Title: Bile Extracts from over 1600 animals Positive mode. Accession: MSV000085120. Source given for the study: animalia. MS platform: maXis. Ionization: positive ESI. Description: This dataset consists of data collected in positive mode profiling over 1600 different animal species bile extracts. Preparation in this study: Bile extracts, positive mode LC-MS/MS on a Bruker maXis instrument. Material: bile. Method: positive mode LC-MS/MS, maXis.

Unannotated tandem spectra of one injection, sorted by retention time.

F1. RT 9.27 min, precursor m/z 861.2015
857.2055, 78; 858.2048, 100; 859.2042, 75; 861.2040, 14

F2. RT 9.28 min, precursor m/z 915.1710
167.0556, 2; 299.0626, 1; 359.0511, 1; 541.1215, 1; 855.0446, 1; 855.2047, 35; 856.2081, 28; 857.0783, 2; 857.2128, 20; 858.2036, 11; 859.2125, 7; 860.1646, 1; 860.2109, 3; 915.1732, 100

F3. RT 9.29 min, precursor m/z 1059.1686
158.9639, 86; 159.9675, 4; 226.9492, 88; 227.9599, 4; 358.9904, 5; 359.0538, 31; 360.0608, 8; 361.0461, 5; 433.0171, 6; 433.0759, 38; 434.0705, 15; 435.0711, 11; 467.0984, 21; 468.1023, 7; 469.0976, 6; 540.9825, 6; 541.0157, 5; 541.1203, 64; 542.1255, 27; 543.1199, 19; 544.1187, 12; 615.1514, 10; 617.1120, 4; 617.1411, 5; 855.0424, 5; 855.2090, 100; 856.0057, 6; 856.1401, 18; 856.2069, 92; 857.2100, 69; 858.2036, 37; 859.2070, 12; 877.2061, 5; 878.1836, 6; 879.1996, 7; 880.1837, 4

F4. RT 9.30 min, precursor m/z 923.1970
211.0142, 7; 299.0565, 4; 355.0681, 7; 359.0045, 6; 359.0514, 43; 360.0505, 15; 361.0435, 5; 361.0641, 5; 433.0704, 29; 434.0786, 9; 435.0711, 8; 436.0671, 4; 467.1011, 33; 468.0925, 14; 469.1025, 10; 470.0918, 4; 541.1208, 100; 542.0381, 4; 542.1163, 49; 543.1201, 38; 544.1168, 7; 545.1143, 3; 615.1373, 16; 616.1364, 8; 617.1505, 6; 855.2038, 52; 856.0842, 4; 856.2032, 41; 857.2086, 32; 858.2094, 17; 859.1831, 5; 919.1617, 15; 920.1753, 16; 921.0411, 3; 921.1627, 8

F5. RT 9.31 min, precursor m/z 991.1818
433.0753, 4; 541.1154, 7; 542.1215, 5; 543.1185, 4; 855.0540, 7; 855.2086, 100; 856.2054, 70; 857.2030, 54; 858.2020, 26; 859.2075, 11

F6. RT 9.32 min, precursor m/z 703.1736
125.0519, 3; 158.9527, 3; 184.0635, 4; 223.0329, 4; 223.0651, 13; 224.0695, 4; 225.0387, 4; 225.0594, 5; 226.9202, 5; 226.9525, 8; 285.0028, 9; 297.0870, 4; 298.0857, 3; 299.0512, 8; 300.0280, 4; 300.0712, 5; 303.0238, 3; 355.0637, 14; 357.0673, 4; 359.0315, 8; 360.0334, 5; 362.9353, 3; 364.1736, 3; 373.0597, 4; 373.1064, 5; 393.2515, 3; 569.3862, 11; 569.4310, 5; 570.3810, 4; 701.5114, 5; 703.1743, 100

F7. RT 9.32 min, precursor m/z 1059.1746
158.9644, 71; 159.9652, 6; 216.9215, 9; 226.8877, 6; 226.9491, 91; 227.9585, 7; 285.0182, 12; 299.0331, 6; 359.0556, 41; 360.0643, 8; 433.0735, 40; 434.0693, 15; 435.0768, 16; 467.1013, 26; 468.1060, 19; 469.0884, 10; 541.0047, 8; 541.0805, 34; 541.1215, 92; 542.1229, 32; 543.1116, 25; 544.1138, 10; 615.1320, 9; 855.0273, 6; 855.1999, 100; 855.9788, 8; 856.2104, 84; 856.9597, 8; 857.2049, 65; 858.1430, 9; 858.1987, 28; 859.2114, 23; 877.1918, 8; 877.2209, 9; 878.1949, 16; 879.1744, 7

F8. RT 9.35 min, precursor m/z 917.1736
855.2097, 8; 856.2050, 13; 857.1995, 13; 858.2055, 9; 859.2029, 4; 915.1762, 100; 917.1733, 81

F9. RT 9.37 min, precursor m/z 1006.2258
175.0359, 1; 223.0612, 2; 224.0525, 1; 225.0434, 1; 226.0606, 1; 226.9550, 2; 299.0452, 1; 301.0647, 1; 355.0710, 3; 356.0689, 2; 357.0268, 1; 357.0674, 3; 359.0418, 1; 360.0147, 1; 360.0546, 1; 371.1003, 1; 429.0951, 1; 433.0779, 1; 467.1057, 1; 541.1178, 2; 542.0886, 1; 542.1177, 1; 615.1470, 1; 745.4907, 1; 783.2084, 1; 804.5231, 1; 855.1445, 1; 855.2068, 2; 856.1903, 1; 856.2306, 1; 857.1622, 1; 857.2124, 1; 1003.2099, 1; 1004.2847, 1; 1004.6850, 1; 1006.2272, 100

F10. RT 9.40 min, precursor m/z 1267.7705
226.9358, 6; 1197.7538, 8; 1198.7877, 5; 1199.5065, 5; 1199.6176, 20; 1199.7837, 100; 1200.4355, 5; 1200.7776, 81; 1201.6746, 8; 1201.7942, 36; 1202.7775, 15

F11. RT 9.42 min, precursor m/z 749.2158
167.0582, 1; 223.0606, 1; 225.0431, 2; 227.0331, 1; 239.0929, 1; 285.0118, 1; 286.0166, 1; 287.0044, 1; 299.0588, 2; 300.0587, 1; 301.0579, 1; 341.0013, 1; 355.0684, 3; 356.0670, 2; 357.0680, 4; 358.0754, 1; 359.0298, 2; 359.0705, 1; 360.0289, 3; 361.0204, 3; 362.0310, 1; 371.0991, 1; 372.0989, 1; 373.0840, 1; 429.0887, 2; 430.0664, 1; 430.0944, 1; 431.0869, 1; 749.2153, 100

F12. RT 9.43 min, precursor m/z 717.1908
137.1354, 2; 167.0633, 2; 225.0507, 3; 227.1669, 2; 232.8896, 2; 237.0989, 2; 279.1713, 2; 286.0284, 2; 299.0659, 5; 300.0598, 6; 301.0680, 3; 306.0204, 2; 355.0702, 4; 356.0302, 2; 356.0612, 7; 357.0734, 6; 358.0544, 2; 359.0171, 3; 359.0480, 2; 360.0260, 4; 360.0582, 2; 361.0179, 3; 361.9991, 2; 415.0201, 2; 717.1892, 100
